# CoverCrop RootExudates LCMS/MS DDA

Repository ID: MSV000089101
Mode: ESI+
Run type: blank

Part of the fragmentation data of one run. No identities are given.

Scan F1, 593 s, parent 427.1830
mz: [107.0937, 111.0100, 125.0734, 147.0803, 180.0806, 180.1077, 186.0614, 198.2322, 200.1947, 203.0228, 209.1275, 210.0861, 210.1837, 245.1315, 264.2145, 270.2076, 324.3244, 369.2359]
y: [1885, 2214, 3933, 1967, 2294, 2294, 1803, 2294, 2377, 2049, 2131, 3770, 2131, 2049, 1967, 3361, 10000, 1885]

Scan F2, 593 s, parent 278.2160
mz: [201.0467]
y: [10000]

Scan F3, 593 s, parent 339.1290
mz: [69.0700, 117.0713, 118.0673, 136.0431, 139.0839, 142.9438, 161.0971, 163.1405, 196.1032, 215.1080, 239.0854, 240.1014, 244.1311, 249.1797, 260.1166, 280.2126, 297.2457, 299.2017]
y: [1345, 1462, 1169, 1814, 1462, 10000, 2749, 1520, 1287, 2106, 2047, 1579, 1462, 1579, 1462, 1462, 1520, 3449]

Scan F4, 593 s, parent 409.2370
mz: [69.0722, 89.0623, 100.0459, 112.0467, 121.1007, 125.0664, 179.1467, 196.0802, 213.0922, 267.1980, 280.9964, 311.2775, 312.2885, 327.2956, 335.2237, 337.1231, 375.2301, 390.1405]
y: [1346, 1928, 2736, 1795, 1122, 1659, 1166, 1166, 1122, 1839, 1076, 10000, 1032, 1166, 1301, 1032, 1076, 1211]

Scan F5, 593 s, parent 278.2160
mz: [173.0535, 201.0470]
y: [347, 10000]

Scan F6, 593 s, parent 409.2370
mz: [117.0915, 132.0587, 204.1125, 210.1879, 227.0956, 227.2141, 252.1326, 269.1989, 270.2018, 276.0980, 311.2805, 312.2727, 322.0974, 348.6959, 368.0901, 369.2489, 397.9554, 409.2331]
y: [2945, 4658, 1918, 10000, 1644, 4110, 1712, 1644, 2671, 1644, 8010, 3219, 1712, 1849, 2534, 1986, 1918, 5489]

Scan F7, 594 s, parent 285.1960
mz: [69.0714, 81.0775, 93.0718, 95.0849, 97.1034, 109.0999, 119.0854, 137.1342, 155.0868, 157.1080, 169.1024, 186.1352, 200.1132, 200.1453, 204.1406, 204.1524, 214.1246, 243.1199]
y: [3440, 3052, 5458, 7949, 6885, 6997, 3052, 4363, 6715, 5067, 4482, 3137, 3182, 5265, 10000, 5983, 3312, 3703]

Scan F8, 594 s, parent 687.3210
mz: [339.1524, 339.1703, 341.1604, 371.1171, 371.1655, 372.1727, 521.7856, 540.3021, 550.7233, 554.9650]
y: [793, 1779, 361, 508, 10000, 885, 383, 404, 425, 467]

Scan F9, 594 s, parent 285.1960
mz: [81.0678, 83.0843, 95.0888, 97.0968, 109.0996, 109.1071, 123.1209, 129.0691, 132.0929, 159.1187, 187.1026, 204.1413, 215.1276, 239.1936, 240.1750, 244.1812, 267.1860, 271.1320]
y: [4817, 5696, 8380, 3780, 7030, 5887, 4775, 4788, 5585, 6310, 3785, 9926, 4055, 4055, 7951, 4134, 4055, 10000]

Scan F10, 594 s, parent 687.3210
mz: [142.9375, 339.1541, 339.1664, 340.1628, 340.1746, 371.1056, 371.1626, 372.1549, 372.1715, 629.3895, 647.3689]
y: [632, 2272, 1598, 374, 806, 617, 10000, 612, 1738, 383, 336]

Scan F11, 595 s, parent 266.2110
mz: [83.0878, 95.0898, 98.9858, 126.0931, 155.0801, 192.0946, 194.1552, 195.0802, 195.1260, 197.1266, 207.1130, 224.1136, 225.1229, 225.1361, 236.1325, 237.1278, 251.1669, 252.1569]
y: [2748, 5888, 10000, 3297, 1627, 5456, 1765, 1648, 1648, 1786, 5297, 1609, 1687, 3963, 1765, 2930, 2785, 2119]

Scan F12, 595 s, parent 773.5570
mz: [115.0768, 117.0901, 118.0927, 155.1082, 175.1337, 176.1399, 193.1440, 233.1809, 407.3127, 557.2750, 599.3967, 624.7819, 689.3886, 690.9620, 691.9974, 715.3845, 715.5120, 739.4256]
y: [511, 10000, 539, 428, 7783, 1134, 428, 3896, 456, 953, 539, 829, 608, 552, 456, 442, 580, 787]

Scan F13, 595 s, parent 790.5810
mz: [115.0734, 117.0919, 118.1011, 175.1289, 175.1373, 233.1699, 233.1794, 291.2285, 350.2606, 375.1810, 523.4016, 541.4150, 667.3035, 692.3629, 710.3616, 773.5588, 773.5812, 790.5770]
y: [967, 10000, 1284, 4172, 4639, 1443, 4075, 829, 773, 745, 1316, 995, 666, 729, 745, 682, 1141, 5332]

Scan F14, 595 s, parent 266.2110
mz: [95.0877, 98.9798, 98.9858, 109.1008, 119.0572, 155.0815, 178.0829, 181.1033, 183.0920, 183.1170, 197.1028, 197.1277, 207.1180, 209.0926, 224.1223, 234.1497, 249.1819, 252.1560]
y: [1903, 4226, 10000, 1548, 2097, 2097, 1612, 2129, 2097, 3224, 3166, 1774, 4871, 1527, 2837, 1645, 1548, 2516]

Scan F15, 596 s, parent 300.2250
mz: [57.0709, 85.1054, 90.0533, 90.0581, 90.0636, 90.0682, 95.0889, 117.0781, 133.1025, 145.0983, 151.1435, 156.0896, 187.1214, 245.1346, 267.0594, 283.1583, 286.1178, 300.2270]
y: [1535, 1842, 9888, 9148, 3062, 1979, 1780, 1780, 3193, 1596, 2517, 3561, 1780, 2148, 1658, 1658, 1658, 10000]

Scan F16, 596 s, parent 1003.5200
mz: [371.1538, 371.1656, 442.2737, 526.0615, 655.3269, 671.3032, 676.3436, 687.3116, 687.3425, 687.3708, 688.3385, 689.3413, 841.9445, 921.9305, 962.6548, 987.0665, 996.0767, 1003.5130]
y: [338, 208, 128, 113, 203, 113, 180, 429, 1649, 300, 648, 240, 109, 123, 123, 165, 156, 10000]

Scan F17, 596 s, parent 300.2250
mz: [71.0859, 90.0499, 90.0560, 95.0884, 100.0525, 109.0992, 125.0658, 133.1012, 140.0448, 147.1225, 173.1321, 186.1290, 201.1310, 227.0697, 239.0832, 283.1546, 286.0866, 300.2291]
y: [1038, 2358, 10000, 3474, 948, 2076, 1444, 2069, 1624, 2978, 1263, 1083, 1760, 1489, 1083, 1670, 1760, 8820]

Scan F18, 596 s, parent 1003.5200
mz: [371.1482, 371.1595, 514.2560, 553.9431, 621.5589, 687.3318, 687.3671, 688.3347, 688.3685, 689.3575, 695.0233, 709.3130, 730.2925, 787.7498, 816.3156, 904.4792, 956.8895, 964.0560]
y: [1037, 2068, 537, 537, 1584, 10000, 1245, 2122, 1666, 618, 806, 537, 1262, 913, 779, 1719, 618, 591]

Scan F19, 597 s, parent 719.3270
mz: [207.1241, 292.1523, 292.1964, 357.1397, 368.0435, 371.1095, 371.1647, 372.1622, 372.1721, 494.2202, 521.2440, 546.8027, 567.3442, 569.2224, 605.0379, 609.1381, 637.4069, 713.3217]
y: [353, 377, 608, 316, 304, 426, 10000, 304, 633, 511, 304, 523, 316, 304, 353, 827, 657, 365]

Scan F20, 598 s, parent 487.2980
mz: [365.1466, 406.1663]
y: [10000, 336]

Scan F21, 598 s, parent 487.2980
mz: [365.1465]
y: [10000]

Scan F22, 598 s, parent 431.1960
mz: [180.0396, 205.1545, 222.1843, 241.0739, 258.1937, 270.1943, 274.1746, 293.6992, 311.2993, 328.1748, 339.2124, 348.3342, 350.2853, 371.1591, 374.2708, 391.2446, 413.3059, 414.3198]
y: [2900, 2399, 2200, 2500, 3299, 2700, 2999, 10000, 2700, 2900, 4399, 2700, 2500, 5400, 3798, 2300, 3600, 2200]

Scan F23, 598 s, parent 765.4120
mz: [320.2708, 385.1842, 433.1264, 438.2424, 439.2737, 465.7274, 492.5766, 503.0922, 592.3169, 592.8187, 592.8334, 620.5656, 635.9453, 683.3253, 751.3455, 765.4196]
y: [235, 61, 52, 52, 99, 68, 54, 120, 102, 52, 81, 97, 59, 192, 54, 10000]

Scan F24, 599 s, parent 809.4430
mz: [303.1565, 327.1358, 330.1830, 503.8565, 547.1595, 549.0195, 592.6183, 635.3271, 636.8697, 636.9145, 657.7365, 727.3476, 727.3870, 768.3475, 769.3663, 770.3734, 792.3056, 809.4459]
y: [69, 58, 53, 83, 69, 63, 69, 56, 252, 90, 76, 74, 69, 296, 123, 60, 63, 10000]

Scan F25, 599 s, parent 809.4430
mz: [168.1144, 371.1689, 420.1993, 460.1910, 609.6621, 636.3455, 667.2575, 709.8365, 711.4213, 721.3472, 729.2115, 729.3019, 756.9045, 768.3593, 769.3684, 770.3268, 782.7449, 809.4478]
y: [111, 118, 92, 92, 92, 127, 320, 183, 82, 150, 92, 131, 108, 425, 246, 88, 82, 10000]

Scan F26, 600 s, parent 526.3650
mz: [227.2020, 228.2059]
y: [10000, 1113]

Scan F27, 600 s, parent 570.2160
mz: [227.2018, 228.2048]
y: [10000, 506]

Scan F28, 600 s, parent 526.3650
mz: [133.0888, 227.2017, 228.2048]
y: [361, 10000, 1130]

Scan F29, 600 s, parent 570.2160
mz: [227.2016, 228.2069]
y: [10000, 978]

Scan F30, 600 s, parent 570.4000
mz: [227.2010, 228.1989, 228.2083]
y: [10000, 368, 847]
